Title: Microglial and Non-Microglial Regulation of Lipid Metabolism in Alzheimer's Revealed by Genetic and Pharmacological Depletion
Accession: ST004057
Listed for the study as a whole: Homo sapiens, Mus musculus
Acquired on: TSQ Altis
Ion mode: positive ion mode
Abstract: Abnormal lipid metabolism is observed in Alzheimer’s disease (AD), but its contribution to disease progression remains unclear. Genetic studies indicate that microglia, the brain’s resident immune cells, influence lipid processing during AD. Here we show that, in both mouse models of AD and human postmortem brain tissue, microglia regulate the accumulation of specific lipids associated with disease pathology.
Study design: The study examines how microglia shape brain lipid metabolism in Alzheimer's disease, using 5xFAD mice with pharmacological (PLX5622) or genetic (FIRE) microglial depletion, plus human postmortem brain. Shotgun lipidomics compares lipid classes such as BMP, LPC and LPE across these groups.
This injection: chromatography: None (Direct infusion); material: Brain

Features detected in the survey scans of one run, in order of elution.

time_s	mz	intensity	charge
50	924.5	4.1e5	-
50	902.3	4.0e5	-
50	746.1	3.9e5	-
51	529.6	4.7e5	-
51	738.3	4.6e5	-
51	945.8	4.4e5	-
51	705.4	4.3e5	-
51	604.4	4.2e5	-
51	600.4	3.9e5	-
51	659.5	3.9e5	-
51	543.0	4.9e5	-
52	589.2	5.9e5	-
52	896.3	4.7e5	-
52	514.9	3.9e5	-
52	832.2	5.4e5	-
52	661.4	4.2e5	-
52	593.5	4.1e5	-
52	721.8	4.0e5	-
52	650.9	3.9e5	-
52	853.6	3.9e5	-
53	677.4	4.2e5	-
53	993.4	4.1e5	-
53	523.1	4.1e5	-
53	592.2	3.9e5	-
53	909.1	4.2e5	-
53	553.5	4.1e5	-
53	884.7	4.0e5	1
54	820.2	4.3e5	-
54	692.1	4.3e5	-
54	670.4	3.9e5	-
55	711.5	4.3e5	-
55	649.3	4.2e5	-
57	556.5	4.2e5	-
57	572.8	5.6e5	-
57	550.2	4.3e5	-
57	553.2	3.8e5	-
58	614.6	4.0e5	-
58	570.8	3.9e5	-
59	763.5	5.4e5	-
59	706.7	4.1e5	-
59	614.3	4.0e5	-
59	663.6	3.9e5	-
59	725.2	3.8e5	-
59	563.2	4.2e5	-
59	865.8	4.0e5	-
60	734.4	1.6e6	-
60	736.4	6.4e5	-
60	764.1	4.8e5	-
60	544.2	4.2e5	-
60	772.5	4.1e5	-
60	677.1	3.8e5	-
60	878.5	1.1e6	1
60	877.5	8.7e5	-
60	881.4	7.7e5	1
60	880.1	5.7e5	-
60	883.3	5.4e5	-
60	752.3	5.2e5	-
60	944.6	5.0e5	-
60	696.3	4.7e5	-
60	978.8	4.6e5	-
60	705.4	4.5e5	-
60	916.5	4.3e5	-
60	995.4	4.3e5	1
60	857.5	4.3e5	-
60	885.0	4.1e5	-
60	892.6	4.0e5	-
60	790.9	3.9e5	-
60	951.7	3.9e5	-
301	860.5	6.6e5	-
301	697.9	5.7e5	-
301	862.5	4.6e5	-
301	823.9	4.3e5	-
302	840.4	4.7e5	-
302	651.9	4.6e5	-
302	844.3	4.4e5	-
302	700.1	4.0e5	-
302	923.7	3.9e5	-
302	611.1	3.9e5	-
303	969.0	6.6e5	1
303	970.6	5.4e5	1
303	702.4	5.3e5	-
303	778.5	1.2e6	-
303	987.1	4.1e5	-
304	870.9	4.9e5	-
304	859.6	4.7e5	-
304	714.3	4.2e5	-
305	913.2	5.3e5	1
305	637.6	4.6e5	-
305	638.7	3.9e5	-
305	753.7	3.9e5	-
306	709.6	6.7e5	-
306	710.3	6.7e5	-
306	708.5	6.1e5	-
306	859.2	5.4e5	1
307	926.2	4.6e5	-
307	925.7	4.0e5	-
307	622.9	5.9e5	1
307	622.0	5.5e5	-
307	792.7	5.4e5	-
307	928.5	5.3e5	-
307	927.0	5.0e5	-
307	725.4	4.1e5	-
307	830.7	4.0e5	-
307	746.5	3.9e5	-
307	759.0	3.8e5	-
308	917.6	5.9e5	-
308	802.7	4.8e5	-
308	916.0	4.1e5	-
309	822.5	1.0e6	-
309	669.0	4.3e5	-
310	967.3	5.3e5	-
310	631.1	4.9e5	-
310	756.8	4.3e5	-
310	846.4	4.3e5	-
310	677.5	3.9e5	-
311	709.0	7.0e5	-
311	709.8	5.5e5	-
311	940.4	5.0e5	-
311	939.7	4.7e5	1
312	851.5	1.2e6	-
312	754.4	4.5e5	-
312	774.8	4.0e5	-
313	654.3	6.6e5	-
313	951.7	4.9e5	-
313	655.2	4.8e5	-
313	802.4	4.7e5	-
314	613.7	4.9e5	-
315	888.4	6.8e5	-
315	887.7	6.3e5	-
315	624.6	5.6e5	-
315	637.2	4.8e5	-
315	624.1	4.5e5	-
315	625.2	4.4e5	-
315	891.6	3.9e5	-
315	728.6	6.4e5	-
315	825.5	5.1e5	-
315	727.2	4.5e5	-
315	615.7	4.4e5	-
316	601.8	6.4e5	-
316	603.5	5.4e5	-
316	824.9	4.7e5	-
316	700.7	4.7e5	-
316	823.2	4.0e5	-
317	711.2	9.5e5	-
317	957.4	6.3e5	-
317	945.9	5.4e5	-
317	853.4	4.3e5	-
317	959.2	4.1e5	-
318	756.4	5.0e5	-
319	812.2	6.7e5	-
319	870.5	6.2e5	-
319	986.6	3.9e5	-
319	838.5	7.6e5	-
319	763.6	6.7e5	-
319	663.5	4.5e5	-
319	609.1	3.9e5	-
320	723.4	1.1e6	-
320	722.3	1.1e6	-
320	721.5	5.9e5	-
320	862.9	4.7e5	-
320	747.3	4.0e5	-
320	954.5	4.0e5	-
320	896.2	3.9e5	-
321	951.4	4.3e5	-
321	964.3	4.0e5	-
322	725.1	4.7e5	-
323	758.9	8.7e5	-
323	929.5	6.2e5	1
323	761.4	4.4e5	-
323	931.2	4.3e5	-
323	724.7	6.8e5	-
323	751.7	4.6e5	-
323	922.4	4.6e5	-
323	927.4	4.5e5	-
323	930.3	4.1e5	-
323	888.2	4.0e5	-
323	874.2	3.8e5	-
325	823.0	3.9e5	-
325	702.5	3.9e5	-
326	849.8	4.4e5	-
326	855.6	4.0e5	-
327	895.4	7.8e5	1
327	744.4	6.9e5	-
327	840.4	6.4e5	-
327	651.0	4.9e5	-
327	927.9	4.5e5	-
327	755.4	5.3e5	-
327	858.6	5.2e5	-
327	821.2	5.1e5	-
327	849.1	4.6e5	-
328	604.9	6.1e5	1
328	607.3	4.9e5	-
328	606.3	4.8e5	-
328	603.7	4.2e5	-
328	752.1	3.9e5	-
329	825.4	6.2e5	-
329	826.5	5.6e5	-
329	965.2	4.7e5	-
329	639.2	4.3e5	-
330	827.4	6.5e5	-
